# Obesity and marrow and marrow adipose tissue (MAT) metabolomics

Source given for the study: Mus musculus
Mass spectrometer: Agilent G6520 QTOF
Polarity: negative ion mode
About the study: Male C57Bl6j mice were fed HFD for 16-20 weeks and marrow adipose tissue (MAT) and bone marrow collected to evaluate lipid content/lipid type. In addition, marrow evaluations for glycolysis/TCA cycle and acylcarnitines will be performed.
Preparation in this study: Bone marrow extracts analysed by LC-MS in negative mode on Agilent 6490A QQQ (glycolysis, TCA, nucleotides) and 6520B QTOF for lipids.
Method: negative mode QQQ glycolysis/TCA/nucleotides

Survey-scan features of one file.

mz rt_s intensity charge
753.089 1103 3.8e3 1
360.075 1103 3.6e3 -
450.033 1103 3.3e3 1
579.992 1104 7.1e3 1
162.840 1114 3.5e3 -
210.933 1121 8.7e3 -
310.904 1121 4.6e3 -
195.812 1121 2.6e3 -
489.281 1124 4.8e3 -
323.042 1125 3.7e3 -
287.914 1128 3.6e3 -
197.809 1129 3.3e3 -
312.908 1134 3.8e3 -
258.923 1135 5.4e3 -
503.279 1135 3.4e3 -
208.936 1137 1.9e4 -
292.893 1138 5.0e3 1
364.892 1139 5.7e3 1
325.021 1140 4.3e3 -
233.926 1141 5.0e3 -
160.843 1143 4.1e3 -
286.914 1144 2.1e4 -
288.912 1145 1.0e4 -
232.926 1146 3.1e4 -
174.951 1152 4.6e3 -
234.923 1153 5.4e3 -
312.901 1159 3.3e3 -
558.067 1161 1.9e4 1
420.011 1161 9.1e3 -
785.079 1161 2.6e3 1
362.054 1162 4.8e5 1
725.113 1162 6.0e4 1
440.031 1162 2.5e4 1
384.035 1162 1.1e4 1
747.094 1162 8.1e3 1
518.008 1162 8.0e3 1
422.014 1162 4.9e3 1
1088.172 1162 3.0e3 1
291.085 1162 2.8e3 -
194.907 1164 5.0e3 -
